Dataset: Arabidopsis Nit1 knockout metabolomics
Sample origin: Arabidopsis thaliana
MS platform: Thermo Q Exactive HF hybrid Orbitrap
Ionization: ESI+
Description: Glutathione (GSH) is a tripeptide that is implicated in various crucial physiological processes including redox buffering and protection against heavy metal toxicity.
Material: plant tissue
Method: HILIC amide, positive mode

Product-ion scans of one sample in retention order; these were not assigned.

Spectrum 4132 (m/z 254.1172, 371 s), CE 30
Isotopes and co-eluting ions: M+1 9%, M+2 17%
top (> 70 %): 59.0607
low (≤ 10 %): 254.1162

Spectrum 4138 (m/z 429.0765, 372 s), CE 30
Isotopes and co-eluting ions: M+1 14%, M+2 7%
top (> 70 %): 234.0199

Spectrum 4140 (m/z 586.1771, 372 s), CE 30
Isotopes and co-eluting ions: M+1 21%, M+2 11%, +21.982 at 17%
top (> 70 %): 196.0640
low (≤ 10 %): 391.1203

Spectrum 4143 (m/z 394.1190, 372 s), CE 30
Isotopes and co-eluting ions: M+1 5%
top (> 70 %): 197.0669	196.0641	198.0591	199.0627
low (≤ 10 %): 100.0757	394.1221	101.0788

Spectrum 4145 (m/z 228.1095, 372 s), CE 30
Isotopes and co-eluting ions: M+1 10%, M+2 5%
top (> 70 %): 197.0670
mid (10–30 %): 196.0641

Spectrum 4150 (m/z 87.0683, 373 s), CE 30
top (> 70 %): 70.0655
high (30–70 %): 72.0031	61.2103	65.3542

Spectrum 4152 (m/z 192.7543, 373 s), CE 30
top (> 70 %): 161.0598
mid (10–30 %): 133.0296

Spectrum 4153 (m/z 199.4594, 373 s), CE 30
top (> 70 %): 101.0792
high (30–70 %): 115.0950
mid (10–30 %): 100.0758	155.0367
low (≤ 10 %): 71.0686	110.0070	154.0328

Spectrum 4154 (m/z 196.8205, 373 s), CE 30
top (> 70 %): 101.0792
high (30–70 %): 115.0949	100.0758
mid (10–30 %): 153.0411

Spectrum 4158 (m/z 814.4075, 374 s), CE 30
top (> 70 %): 213.9335
mid (10–30 %): 305.0992	579.4609	263.0735	304.2239	220.0218

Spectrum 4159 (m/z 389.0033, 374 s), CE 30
top (> 70 %): 194.1539
high (30–70 %): 196.0638
mid (10–30 %): 218.0194	218.0406
low (≤ 10 %): 137.0905	215.0941	118.9981

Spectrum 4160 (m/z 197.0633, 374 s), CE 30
top (> 70 %): 197.0667
low (≤ 10 %): 101.0792	115.0949	100.0757	153.0410

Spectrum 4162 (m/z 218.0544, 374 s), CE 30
top (> 70 %): 213.9150	114.0913
high (30–70 %): 213.8893

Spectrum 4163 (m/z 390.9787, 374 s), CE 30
top (> 70 %): 196.0639

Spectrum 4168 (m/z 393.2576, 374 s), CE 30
top (> 70 %): 196.0640	198.0591
mid (10–30 %): 197.0671
low (≤ 10 %): 100.0757	213.8086

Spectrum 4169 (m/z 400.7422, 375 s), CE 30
top (> 70 %): 217.2610
mid (10–30 %): 252.3040	92.0571	71.4241

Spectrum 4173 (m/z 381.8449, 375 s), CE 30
top (> 70 %): 216.1779
high (30–70 %): 220.1191
mid (10–30 %): 92.9411	63.9041

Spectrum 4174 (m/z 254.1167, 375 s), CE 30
top (> 70 %): 59.0607
low (≤ 10 %): 254.1176

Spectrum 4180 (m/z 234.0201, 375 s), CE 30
top (> 70 %): 234.0199

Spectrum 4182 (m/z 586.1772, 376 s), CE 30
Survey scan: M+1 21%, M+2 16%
top (> 70 %): 196.0639
low (≤ 10 %): 391.1198	213.8927	213.8677

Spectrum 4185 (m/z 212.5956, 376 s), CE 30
top (> 70 %): 196.0639
low (≤ 10 %): 101.8820	59.0184	54.9291

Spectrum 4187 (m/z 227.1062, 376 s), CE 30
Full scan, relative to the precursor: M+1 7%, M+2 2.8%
top (> 70 %): 196.0639

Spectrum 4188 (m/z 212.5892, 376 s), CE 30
top (> 70 %): 196.0640
low (≤ 10 %): 141.0001	95.0494

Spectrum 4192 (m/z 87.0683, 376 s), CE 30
top (> 70 %): 58.7615	82.7574	57.8530

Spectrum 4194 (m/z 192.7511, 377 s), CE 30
top (> 70 %): 161.0599
high (30–70 %): 133.0648	105.0699
low (≤ 10 %): 139.8220	180.2218

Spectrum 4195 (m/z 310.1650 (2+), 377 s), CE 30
top (> 70 %): 251.0914	310.1649
mid (10–30 %): 332.1255
low (≤ 10 %): 252.0948	59.0733	114.5653	126.0676	207.0654	175.0392	144.1021	58.0655	92.5520	170.0571	333.1287	280.1226	185.1407	62.7701	229.1312

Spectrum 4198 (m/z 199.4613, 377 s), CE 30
top (> 70 %): 101.0792
high (30–70 %): 115.0950	100.0757
mid (10–30 %): 155.0365
low (≤ 10 %): 71.0685

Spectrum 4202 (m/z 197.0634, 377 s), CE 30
top (> 70 %): 197.0667
low (≤ 10 %): 101.0791	115.0949	100.0757	153.0404

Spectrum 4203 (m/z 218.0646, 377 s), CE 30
top (> 70 %): 114.0913
high (30–70 %): 216.5466

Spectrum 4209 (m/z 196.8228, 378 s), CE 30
top (> 70 %): 101.0791
high (30–70 %): 115.0949	100.0757
mid (10–30 %): 153.0410

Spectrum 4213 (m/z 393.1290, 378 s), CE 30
top (> 70 %): 196.0640	198.0591
mid (10–30 %): 197.0672
low (≤ 10 %): 100.0758

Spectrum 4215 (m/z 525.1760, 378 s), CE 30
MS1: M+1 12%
top (> 70 %): 168.0656	150.0550
low (≤ 10 %): 330.1183	312.1072

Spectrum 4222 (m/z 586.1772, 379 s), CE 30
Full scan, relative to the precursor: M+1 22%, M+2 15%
top (> 70 %): 196.0639
low (≤ 10 %): 391.1206	213.8801

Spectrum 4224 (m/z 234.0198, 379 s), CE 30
top (> 70 %): 234.0199
low (≤ 10 %): 217.4443

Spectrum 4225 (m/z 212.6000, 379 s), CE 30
top (> 70 %): 196.0638
mid (10–30 %): 178.3355
low (≤ 10 %): 50.7853	86.7697	115.8677	71.4585	65.4384	71.1973

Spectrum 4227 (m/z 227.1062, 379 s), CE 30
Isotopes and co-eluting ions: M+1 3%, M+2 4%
top (> 70 %): 196.0639

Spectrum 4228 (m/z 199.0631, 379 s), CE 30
top (> 70 %): 199.0630
low (≤ 10 %): 101.0792	115.0950	100.0759	155.0369

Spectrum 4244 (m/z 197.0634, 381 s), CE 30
top (> 70 %): 197.0668
low (≤ 10 %): 101.0792	115.0949	100.0758	153.0414	108.0114

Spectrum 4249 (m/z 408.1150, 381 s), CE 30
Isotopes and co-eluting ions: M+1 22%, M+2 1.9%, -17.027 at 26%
top (> 70 %): 152.0567
mid (10–30 %): 408.1152

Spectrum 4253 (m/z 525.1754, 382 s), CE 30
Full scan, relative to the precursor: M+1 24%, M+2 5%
top (> 70 %): 168.0657
high (30–70 %): 150.0551
low (≤ 10 %): 330.1185	312.1068

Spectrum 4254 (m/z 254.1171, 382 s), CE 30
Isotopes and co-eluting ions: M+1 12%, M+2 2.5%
top (> 70 %): 59.0607
low (≤ 10 %): 254.1151

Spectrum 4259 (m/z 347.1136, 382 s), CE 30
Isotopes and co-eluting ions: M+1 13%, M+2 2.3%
top (> 70 %): 152.0567
low (≤ 10 %): 196.0640

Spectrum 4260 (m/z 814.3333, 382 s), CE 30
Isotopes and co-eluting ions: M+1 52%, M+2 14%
top (> 70 %): 452.2179
high (30–70 %): 311.1389	601.2655
mid (10–30 %): 339.1339	575.2864	337.1182	460.1865	313.1544	164.0705	287.1391	478.1973	619.2758	312.1467
low (≤ 10 %): 338.1261	297.1233	140.0706	148.0757	166.0862	496.2086	357.1441	271.1442	289.1545	434.2073	480.2132	309.1240	313.1178	438.2026	176.0705

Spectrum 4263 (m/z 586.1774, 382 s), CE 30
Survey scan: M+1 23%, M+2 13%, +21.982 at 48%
top (> 70 %): 196.0640
low (≤ 10 %): 391.1205

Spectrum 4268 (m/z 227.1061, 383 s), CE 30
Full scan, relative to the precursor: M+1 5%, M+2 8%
top (> 70 %): 196.0639
low (≤ 10 %): 213.1324

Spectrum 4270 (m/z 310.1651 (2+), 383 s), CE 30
top (> 70 %): 251.0914	310.1648
high (30–70 %): 332.1255
mid (10–30 %): 59.0732	126.0676	114.5652
low (≤ 10 %): 252.0948	144.1020	92.5521	58.0654	229.1309	207.0654	333.1289	170.0573	185.1411	175.0390	225.0762	62.7701	104.1071

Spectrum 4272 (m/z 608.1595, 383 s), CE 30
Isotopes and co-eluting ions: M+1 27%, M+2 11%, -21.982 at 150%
top (> 70 %): 218.0459
low (≤ 10 %): 413.1025

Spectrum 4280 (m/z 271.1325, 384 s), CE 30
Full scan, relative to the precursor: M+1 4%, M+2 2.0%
top (> 70 %): 196.0640	76.0758
mid (10–30 %): 58.0655
low (≤ 10 %): 271.1326

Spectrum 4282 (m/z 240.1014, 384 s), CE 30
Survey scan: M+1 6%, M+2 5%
top (> 70 %): 196.0641
high (30–70 %): 240.1027
low (≤ 10 %): 196.0433	102.6048	55.4636	125.5267	125.5386

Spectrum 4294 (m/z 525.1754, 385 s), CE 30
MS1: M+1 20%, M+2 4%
top (> 70 %): 168.0657
high (30–70 %): 150.0551
low (≤ 10 %): 330.1184	312.1063

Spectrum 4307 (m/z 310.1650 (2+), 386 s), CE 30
top (> 70 %): 310.1652	251.0915
high (30–70 %): 332.1256
mid (10–30 %): 114.5652	126.0676	59.0733	144.1020
low (≤ 10 %): 92.5522	58.0654	333.1290	229.1307	252.0942	170.0575	185.1410	207.0654	216.9486	175.0392	115.0669	77.5379	86.0965	77.5428	115.0864	60.0811
